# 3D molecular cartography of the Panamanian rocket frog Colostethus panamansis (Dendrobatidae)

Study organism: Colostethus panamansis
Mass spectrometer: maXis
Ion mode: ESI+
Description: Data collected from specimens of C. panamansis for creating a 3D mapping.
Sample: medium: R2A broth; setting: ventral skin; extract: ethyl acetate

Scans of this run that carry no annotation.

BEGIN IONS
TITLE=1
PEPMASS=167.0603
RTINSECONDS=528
151.022 100
133.013 64
149.045 33
121.068 11
152.021 9
133.993 8
154.017 7
105.020 7
122.029 7
104.044 6
END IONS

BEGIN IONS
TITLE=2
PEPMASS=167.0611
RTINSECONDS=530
151.023 100
133.012 71
161.011 27
157.002 18
115.004 17
153.025 16
152.023 13
157.024 9
143.000 8
148.975 8
END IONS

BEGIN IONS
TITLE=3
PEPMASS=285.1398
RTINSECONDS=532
283.151 100
217.077 79
143.087 75
247.102 66
123.040 58
235.083 55
234.078 54
265.082 51
229.089 50
121.101 48
END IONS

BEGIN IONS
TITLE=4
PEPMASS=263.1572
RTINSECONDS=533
125.096 100
227.127 61
97.102 51
171.103 31
189.112 29
107.083 28
217.071 19
135.077 18
235.087 17
246.142 15
END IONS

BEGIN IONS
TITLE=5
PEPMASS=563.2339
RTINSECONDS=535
285.130 100
301.070 20
286.134 19
283.152 5
302.078 5
287.132 3
283.126 2
281.135 2
249.115 1
204.045 1
END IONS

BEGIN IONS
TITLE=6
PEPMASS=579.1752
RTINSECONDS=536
301.074 100
302.079 12
267.161 11
226.026 3
337.109 3
303.063 2
268.160 2
319.083 1
146.071 1
371.068 1
END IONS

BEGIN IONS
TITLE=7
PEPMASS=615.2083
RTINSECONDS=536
337.105 100
338.110 18
301.074 14
337.166 4
151.037 3
339.178 3
335.147 3
335.179 2
339.111 2
612.368 2
END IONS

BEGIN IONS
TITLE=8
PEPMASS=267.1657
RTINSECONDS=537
249.150 100
145.107 41
121.030 34
141.076 32
113.057 32
129.102 30
177.055 27
225.002 26
185.140 26
168.039 26
END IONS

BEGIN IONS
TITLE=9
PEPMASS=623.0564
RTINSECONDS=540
540.009 100
477.993 47
558.018 31
475.997 22
393.972 20
455.990 19
415.971 15
413.979 12
541.010 12
331.955 12
END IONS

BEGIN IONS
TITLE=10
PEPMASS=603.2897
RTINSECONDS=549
415.163 100
263.081 94
245.068 29
416.164 22
281.092 15
227.059 14
433.174 8
246.071 6
264.083 5
417.171 4
END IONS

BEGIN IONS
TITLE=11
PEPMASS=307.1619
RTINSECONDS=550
289.138 100
111.081 97
149.092 86
199.021 75
215.024 75
245.073 74
261.025 71
305.139 70
191.980 68
257.004 66
END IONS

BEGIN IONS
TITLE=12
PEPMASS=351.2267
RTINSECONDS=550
333.203 100
349.164 69
349.202 57
157.103 35
143.079 35
207.147 33
130.085 30
197.981 29
255.088 27
309.104 25
END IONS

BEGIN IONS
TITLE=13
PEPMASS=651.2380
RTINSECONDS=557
337.105 100
338.107 28
335.181 10
224.081 3
337.164 3
334.174 3
649.377 3
311.147 3
336.179 2
276.099 2
END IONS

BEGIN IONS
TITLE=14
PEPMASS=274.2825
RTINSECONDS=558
256.265 100
106.089 26
102.094 17
257.266 14
230.245 7
105.037 7
183.123 6
159.081 5
228.120 5
181.122 5
END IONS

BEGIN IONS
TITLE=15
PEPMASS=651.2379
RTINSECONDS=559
337.104 100
338.105 29
649.352 7
339.102 6
277.143 6
137.058 5
335.152 5
547.644 4
349.414 4
235.110 4
END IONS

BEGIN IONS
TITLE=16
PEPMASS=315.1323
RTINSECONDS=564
149.060 100
105.033 72
150.061 14
95.088 6
268.245 5
215.028 5
201.019 5
166.031 4
138.074 4
281.129 4
END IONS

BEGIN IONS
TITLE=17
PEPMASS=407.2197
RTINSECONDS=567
251.124 100
213.110 43
405.209 31
245.138 31
293.145 29
125.097 21
227.124 20
231.121 20
189.111 20
405.242 19
END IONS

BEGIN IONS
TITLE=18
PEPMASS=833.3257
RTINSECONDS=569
831.288 100
427.195 54
387.202 37
205.049 36
607.210 33
428.142 31
175.039 29
451.219 29
443.149 26
444.271 24
END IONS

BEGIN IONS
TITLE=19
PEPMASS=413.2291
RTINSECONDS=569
411.200 100
411.276 50
240.051 48
134.970 47
127.079 47
159.113 46
97.100 43
286.040 43
207.137 42
330.963 42
END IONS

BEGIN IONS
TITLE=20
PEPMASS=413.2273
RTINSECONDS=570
411.229 100
411.199 79
149.095 46
211.089 44
127.073 43
181.044 43
221.078 39
243.142 32
366.069 32
147.123 32
END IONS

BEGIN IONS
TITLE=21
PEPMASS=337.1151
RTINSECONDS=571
335.178 100
247.015 86
290.213 78
162.098 75
228.994 73
237.098 68
95.082 63
275.172 59
105.068 56
149.058 55
END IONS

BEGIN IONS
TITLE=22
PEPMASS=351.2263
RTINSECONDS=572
349.196 100
133.101 34
171.100 31
258.074 20
127.066 20
231.088 18
183.068 18
294.081 18
333.133 18
163.109 18
END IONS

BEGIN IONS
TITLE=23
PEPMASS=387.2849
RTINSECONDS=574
205.131 100
178.120 22
206.134 11
196.131 4
179.125 3
223.141 2
197.135 1
END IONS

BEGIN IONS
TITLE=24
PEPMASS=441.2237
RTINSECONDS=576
267.118 100
197.079 59
211.098 51
212.101 37
439.222 37
233.075 30
157.084 26
253.100 25
231.123 25
245.131 23
END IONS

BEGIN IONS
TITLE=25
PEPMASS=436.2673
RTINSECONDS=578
227.128 100
213.112 99
401.217 64
231.121 54
245.137 52
189.112 42
125.096 40
175.096 27
157.090 22
433.269 17
END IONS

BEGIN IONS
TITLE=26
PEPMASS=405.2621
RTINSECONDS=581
227.127 100
245.139 99
217.143 88
387.239 71
125.096 70
189.111 61
171.099 52
369.224 45
153.091 41
135.080 40
END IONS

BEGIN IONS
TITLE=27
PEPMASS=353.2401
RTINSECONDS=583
351.215 100
333.206 7
351.178 6
334.203 5
293.178 4
175.099 4
213.017 4
121.102 3
149.056 3
99.083 3
END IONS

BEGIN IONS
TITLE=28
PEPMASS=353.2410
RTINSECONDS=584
351.213 100
159.112 9
139.035 8
180.107 7
168.980 6
308.309 6
351.158 6
151.066 6
336.324 5
110.109 5
END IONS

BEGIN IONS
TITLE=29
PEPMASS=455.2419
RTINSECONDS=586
267.119 100
211.092 95
245.138 35
189.109 26
453.205 20
125.093 19
268.120 15
285.124 10
246.142 10
139.075 9
END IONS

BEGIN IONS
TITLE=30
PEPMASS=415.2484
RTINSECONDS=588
227.127 100
125.096 43
97.099 37
171.100 23
189.113 18
228.128 17
233.079 14
95.084 14
107.078 13
99.046 12
END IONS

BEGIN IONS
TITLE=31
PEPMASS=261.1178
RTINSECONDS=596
226.039 100
135.078 88
227.039 88
259.179 61
197.112 56
246.078 55
251.128 55
167.063 52
186.050 51
161.165 51
END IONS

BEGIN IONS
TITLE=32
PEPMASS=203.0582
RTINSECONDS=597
186.049 100
185.043 85
125.003 24
203.055 11
153.072 10
102.049 7
95.050 6
127.015 6
120.957 6
168.958 5
END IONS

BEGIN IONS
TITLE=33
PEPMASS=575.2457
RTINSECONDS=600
337.105 100
261.110 65
338.104 21
339.174 18
262.113 17
573.290 6
573.326 5
209.150 5
349.159 5
335.179 5
END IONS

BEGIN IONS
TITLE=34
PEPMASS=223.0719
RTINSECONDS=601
209.006 100
207.027 65
208.036 53
146.095 36
171.956 33
179.062 32
211.013 31
133.062 30
190.997 30
200.944 29
END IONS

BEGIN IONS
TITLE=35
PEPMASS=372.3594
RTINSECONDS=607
324.325 100
325.329 21
354.334 8
118.087 6
310.311 4
122.084 3
326.330 3
355.337 2
356.339 2
336.336 1
END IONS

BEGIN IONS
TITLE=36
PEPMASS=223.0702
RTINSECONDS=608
209.015 100
190.999 97
165.090 84
208.033 61
210.026 41
106.062 36
116.976 36
108.044 36
203.107 27
137.099 26
END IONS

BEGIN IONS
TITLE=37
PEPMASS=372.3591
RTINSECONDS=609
324.327 100
325.327 19
354.341 16
167.111 10
192.141 7
310.314 6
118.085 5
228.194 4
355.342 4
102.091 4
END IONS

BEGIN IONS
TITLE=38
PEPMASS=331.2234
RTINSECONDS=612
149.059 100
105.033 35
125.095 19
240.268 17
150.063 10
189.115 9
153.090 7
97.102 4
312.325 4
161.140 4
END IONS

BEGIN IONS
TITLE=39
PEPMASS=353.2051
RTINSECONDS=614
351.213 100
191.106 49
107.084 42
179.104 41
335.219 40
135.085 40
193.082 36
351.167 36
207.083 33
275.099 32
END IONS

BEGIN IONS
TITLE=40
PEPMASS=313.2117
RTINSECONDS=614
149.059 100
105.034 36
239.149 9
185.178 9
154.100 8
123.120 7
189.120 7
166.138 6
153.052 6
153.089 6
END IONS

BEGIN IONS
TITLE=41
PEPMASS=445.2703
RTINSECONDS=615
188.144 100
105.071 21
189.148 21
125.094 19
103.055 13
159.107 12
206.156 12
161.131 11
243.100 9
189.108 8
END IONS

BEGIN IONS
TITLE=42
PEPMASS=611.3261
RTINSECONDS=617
423.202 100
437.215 44
211.094 37
609.329 27
213.112 21
337.102 19
424.200 16
245.141 14
143.104 12
189.112 11
END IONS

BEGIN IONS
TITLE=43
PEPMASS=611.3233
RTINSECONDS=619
423.195 100
337.104 44
437.208 41
211.093 37
227.126 34
609.328 34
415.231 22
127.074 20
197.077 17
593.333 16
END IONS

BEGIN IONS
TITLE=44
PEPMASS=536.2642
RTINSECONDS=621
476.224 100
214.162 51
416.201 41
477.229 36
215.155 19
533.316 17
356.180 16
282.274 15
131.085 15
189.109 15
END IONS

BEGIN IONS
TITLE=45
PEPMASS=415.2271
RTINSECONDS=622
119.085 100
135.080 18
209.122 14
191.108 8
189.127 8
145.108 7
149.019 7
119.147 6
97.099 6
201.172 6
END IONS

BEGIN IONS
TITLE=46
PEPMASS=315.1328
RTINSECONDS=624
149.059 100
105.034 45
150.065 17
296.333 11
95.088 9
251.203 9
297.331 8
106.035 7
151.065 7
181.056 7
END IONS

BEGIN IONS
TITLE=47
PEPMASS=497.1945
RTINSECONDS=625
233.078 100
381.093 52
437.244 18
234.081 13
377.226 13
382.096 12
495.292 9
317.207 8
157.081 7
337.189 6
END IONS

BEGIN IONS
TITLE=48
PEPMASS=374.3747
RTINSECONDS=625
326.339 100
135.117 29
118.083 25
327.339 24
149.061 23
122.082 18
313.332 18
175.153 18
133.104 14
183.148 13
END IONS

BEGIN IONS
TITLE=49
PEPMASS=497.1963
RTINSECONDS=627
233.077 100
381.092 80
277.066 37
382.098 25
437.245 24
377.229 13
234.080 13
129.052 12
375.143 9
305.097 8
END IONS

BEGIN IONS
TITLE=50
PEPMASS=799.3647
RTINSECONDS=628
739.316 100
679.294 51
619.262 27
357.201 25
298.186 25
439.202 24
680.303 22
237.114 22
797.455 21
337.096 19
END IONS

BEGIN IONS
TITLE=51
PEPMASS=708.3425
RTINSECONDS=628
648.296 100
266.191 72
588.277 48
649.301 36
365.137 35
528.252 22
468.240 15
589.287 14
184.124 13
267.189 12
END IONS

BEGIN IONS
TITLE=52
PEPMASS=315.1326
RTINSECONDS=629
149.059 100
105.032 48
150.062 8
211.073 6
95.053 6
193.155 5
281.128 5
151.068 5
251.123 5
308.105 5
END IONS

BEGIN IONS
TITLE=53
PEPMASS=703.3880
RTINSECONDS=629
266.190 100
326.213 21
437.194 18
327.222 18
365.135 18
183.118 17
700.322 14
267.188 13
155.087 13
184.118 11
END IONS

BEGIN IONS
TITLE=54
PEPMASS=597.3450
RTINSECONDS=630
595.341 100
397.385 83
437.193 59
337.103 50
595.288 35
161.129 35
190.092 32
559.336 30
295.190 26
217.200 25
END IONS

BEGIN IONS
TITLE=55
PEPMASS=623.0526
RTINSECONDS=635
540.006 100
477.990 42
558.020 33
393.970 29
475.993 25
455.987 23
331.953 19
415.974 17
413.978 17
289.942 13
END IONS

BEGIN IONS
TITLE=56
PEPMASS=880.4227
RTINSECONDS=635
820.375 100
318.223 65
760.354 64
821.375 60
437.198 45
761.344 37
178.124 29
700.331 26
438.269 24
417.286 23
END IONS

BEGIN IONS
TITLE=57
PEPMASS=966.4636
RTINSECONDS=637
906.410 100
907.407 83
846.409 35
344.239 29
465.276 29
345.241 27
167.089 23
404.260 22
406.269 21
251.089 21
END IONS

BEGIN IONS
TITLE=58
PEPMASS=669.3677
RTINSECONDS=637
609.322 100
667.344 46
353.226 42
549.307 38
599.424 35
489.278 28
337.100 26
610.323 22
622.029 21
549.259 20
END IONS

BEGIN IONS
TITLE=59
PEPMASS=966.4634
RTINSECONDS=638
906.405 100
907.410 42
464.278 41
437.192 35
423.247 28
226.164 28
349.195 26
387.256 26
847.404 24
846.375 24
END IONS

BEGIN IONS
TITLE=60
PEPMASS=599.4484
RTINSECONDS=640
597.359 100
596.353 86
109.101 64
153.127 57
241.147 53
359.229 46
145.100 44
173.136 42
231.144 41
241.193 40
END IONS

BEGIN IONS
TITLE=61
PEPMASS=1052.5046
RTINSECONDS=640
993.451 100
932.413 85
992.443 85
413.288 44
535.318 42
370.258 42
475.286 39
204.140 36
371.209 36
225.164 36
END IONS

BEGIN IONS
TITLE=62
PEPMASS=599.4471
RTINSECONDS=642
597.370 100
597.314 77
537.326 51
415.234 36
337.103 33
95.085 32
397.225 30
377.223 28
477.319 26
443.260 25
END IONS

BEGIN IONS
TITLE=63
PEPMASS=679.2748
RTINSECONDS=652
365.135 100
337.102 48
366.138 18
338.108 9
365.228 7
367.248 6
381.130 4
365.188 4
363.210 3
149.061 3
END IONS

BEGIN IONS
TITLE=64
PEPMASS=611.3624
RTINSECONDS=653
551.314 100
552.318 66
549.300 57
609.325 56
489.278 44
609.360 43
491.293 36
337.105 34
431.277 32
371.258 24
END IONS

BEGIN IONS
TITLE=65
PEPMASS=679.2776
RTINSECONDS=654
365.136 100
337.105 47
366.139 18
338.109 11
365.226 5
367.246 4
245.225 3
367.141 3
363.213 2
381.126 2
END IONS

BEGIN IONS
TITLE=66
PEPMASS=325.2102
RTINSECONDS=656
165.055 100
161.095 58
221.119 54
209.117 40
166.062 18
203.102 18
210.122 17
123.045 16
179.109 14
222.118 13
END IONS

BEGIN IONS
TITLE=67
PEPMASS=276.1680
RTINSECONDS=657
260.130 100
261.134 75
202.123 53
147.045 37
203.128 20
203.107 19
146.059 19
246.112 19
220.098 16
235.119 12
END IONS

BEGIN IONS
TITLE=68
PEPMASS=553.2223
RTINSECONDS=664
333.092 100
431.165 67
149.061 26
493.308 22
334.097 22
432.172 21
433.293 19
551.322 15
105.034 15
233.079 10
END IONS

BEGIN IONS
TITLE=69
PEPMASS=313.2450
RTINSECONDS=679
149.060 100
105.033 32
279.238 9
150.068 8
110.070 7
223.151 7
244.147 7
152.082 7
221.191 7
145.100 6
END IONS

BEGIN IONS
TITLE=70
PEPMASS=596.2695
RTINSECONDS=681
163.076 100
149.060 80
105.033 17
301.135 15
150.064 14
365.140 13
321.241 12
533.308 11
593.291 11
399.137 8
END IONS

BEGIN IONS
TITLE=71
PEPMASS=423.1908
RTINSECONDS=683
301.139 100
302.150 23
366.141 17
365.130 14
112.037 11
163.075 11
360.771 10
390.353 9
171.015 9
190.084 9
END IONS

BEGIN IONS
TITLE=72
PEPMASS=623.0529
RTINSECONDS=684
540.006 100
558.017 38
477.989 35
393.972 20
455.987 19
475.990 18
415.973 17
413.979 15
331.957 11
541.005 11
END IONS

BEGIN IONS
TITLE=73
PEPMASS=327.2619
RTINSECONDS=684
107.087 100
165.140 86
280.171 84
258.148 75
247.211 71
131.066 70
175.002 66
155.141 66
165.091 65
227.031 63
END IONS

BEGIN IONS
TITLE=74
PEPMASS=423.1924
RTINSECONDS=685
301.143 100
302.146 21
365.134 4
105.033 4
163.074 4
261.115 3
243.101 3
106.033 3
164.079 3
179.107 2
END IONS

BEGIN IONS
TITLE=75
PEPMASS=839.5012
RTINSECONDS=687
779.462 100
837.454 77
780.462 40
837.552 31
719.430 30
778.454 26
659.401 25
835.589 24
777.450 19
720.446 19
END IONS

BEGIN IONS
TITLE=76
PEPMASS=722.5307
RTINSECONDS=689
720.391 100
247.204 61
365.134 59
291.231 55
660.367 48
133.087 39
286.178 28
173.155 25
719.495 25
665.393 24
END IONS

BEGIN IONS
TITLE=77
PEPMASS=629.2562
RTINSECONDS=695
261.109 100
409.125 82
507.198 42
410.128 18
262.113 13
508.201 8
287.089 5
385.162 5
163.075 5
189.014 3
END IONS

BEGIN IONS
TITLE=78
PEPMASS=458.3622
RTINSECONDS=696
456.280 100
455.276 82
247.206 22
121.065 17
315.183 13
165.090 12
291.232 11
147.079 9
163.111 6
149.095 5
END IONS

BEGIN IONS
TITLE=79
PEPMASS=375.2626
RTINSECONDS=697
149.059 100
105.036 41
172.123 12
150.061 11
135.114 10
185.098 10
341.205 10
221.117 9
141.133 9
97.066 9
END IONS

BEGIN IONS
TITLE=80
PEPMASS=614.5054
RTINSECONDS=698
319.220 100
173.156 92
337.098 81
117.091 65
321.237 57
559.516 47
139.117 46
518.299 46
257.154 46
115.115 44
END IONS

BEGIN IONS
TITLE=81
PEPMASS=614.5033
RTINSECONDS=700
337.105 100
173.155 87
107.088 60
133.101 59
141.091 42
551.389 41
115.111 39
316.198 39
117.092 37
315.186 37
END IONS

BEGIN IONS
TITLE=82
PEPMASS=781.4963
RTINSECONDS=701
779.448 100
721.450 89
661.432 56
722.454 45
719.433 35
720.436 32
601.408 29
554.014 25
659.425 19
777.537 18
END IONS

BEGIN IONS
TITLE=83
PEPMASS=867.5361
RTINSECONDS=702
807.489 100
865.487 80
747.475 41
805.464 38
808.488 33
745.441 19
748.479 17
554.012 17
687.456 15
804.445 11
END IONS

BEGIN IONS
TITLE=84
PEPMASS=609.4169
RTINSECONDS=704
607.382 100
549.372 98
489.351 68
547.356 50
429.329 40
487.334 39
548.360 30
430.334 25
550.382 22
283.263 22
END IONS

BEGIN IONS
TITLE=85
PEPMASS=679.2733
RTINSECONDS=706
365.137 100
337.104 61
366.139 24
677.478 14
338.108 10
619.343 9
677.375 6
621.363 6
495.267 3
439.283 3
END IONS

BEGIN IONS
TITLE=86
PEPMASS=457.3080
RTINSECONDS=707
165.087 100
109.099 62
181.120 60
95.088 40
325.221 32
454.319 29
159.080 26
145.101 23
332.276 22
373.208 20
END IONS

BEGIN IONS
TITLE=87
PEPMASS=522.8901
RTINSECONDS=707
521.344 100
461.319 17
463.333 14
462.330 13
447.298 12
520.331 12
505.342 10
117.093 10
389.249 10
175.131 9
END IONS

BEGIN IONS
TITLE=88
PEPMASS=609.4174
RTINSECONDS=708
549.377 100
607.382 76
489.353 48
487.338 36
547.359 36
550.376 27
429.333 23
606.421 21
490.356 16
548.363 13
END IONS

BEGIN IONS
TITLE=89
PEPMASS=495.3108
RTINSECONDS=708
185.081 100
493.302 91
435.308 85
435.274 67
184.073 63
139.075 36
167.069 28
383.167 26
375.284 24
293.292 23
END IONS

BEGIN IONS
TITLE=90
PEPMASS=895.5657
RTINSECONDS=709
893.520 100
835.516 60
833.496 37
836.526 24
834.500 18
775.481 16
715.487 13
837.528 13
892.516 13
773.483 12
END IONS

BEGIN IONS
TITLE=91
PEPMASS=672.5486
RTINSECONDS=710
323.185 100
267.125 96
415.176 30
471.241 28
527.302 27
306.169 26
433.184 22
324.184 21
489.243 15
173.155 13
END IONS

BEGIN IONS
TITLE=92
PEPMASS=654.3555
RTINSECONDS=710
337.104 100
581.243 35
338.106 34
637.305 28
525.176 16
323.185 15
267.125 14
582.243 9
651.455 9
638.304 9
END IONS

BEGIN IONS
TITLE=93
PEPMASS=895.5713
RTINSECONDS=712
893.518 100
835.521 73
833.503 41
836.513 40
775.495 34
715.470 27
655.445 20
713.448 19
776.496 19
893.333 16
END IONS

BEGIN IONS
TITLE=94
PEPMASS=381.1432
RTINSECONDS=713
336.228 100
234.112 81
291.172 75
232.075 36
306.224 27
112.073 24
225.163 22
279.174 22
321.128 19
233.077 18
END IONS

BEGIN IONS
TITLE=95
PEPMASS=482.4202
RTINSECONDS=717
181.119 100
133.088 74
236.130 70
208.128 69
179.108 65
283.170 62
239.179 46
242.196 36
163.107 34
190.126 33
END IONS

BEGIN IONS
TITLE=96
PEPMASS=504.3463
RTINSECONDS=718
444.309 100
236.129 64
392.203 57
254.140 54
208.132 40
332.185 38
190.124 35
502.310 32
445.313 28
163.111 23
END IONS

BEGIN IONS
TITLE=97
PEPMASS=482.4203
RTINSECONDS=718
236.127 100
283.170 96
133.086 94
208.133 77
190.122 69
225.130 68
163.114 59
181.047 54
218.116 53
254.141 53
END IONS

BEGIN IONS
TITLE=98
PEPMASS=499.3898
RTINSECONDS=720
254.139 100
236.128 92
190.122 66
162.126 36
208.132 30
163.112 29
255.139 21
237.131 19
234.111 16
218.119 15
END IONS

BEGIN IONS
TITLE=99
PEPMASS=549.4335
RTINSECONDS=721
447.293 100
175.132 79
117.091 69
389.249 68
233.175 60
547.360 56
505.335 45
157.119 36
331.208 35
108.086 34
END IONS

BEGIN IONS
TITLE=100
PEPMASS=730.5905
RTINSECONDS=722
173.152 100
337.106 66
418.294 53
115.112 32
231.195 31
727.473 25
728.481 25
728.518 23
338.112 22
413.339 21
END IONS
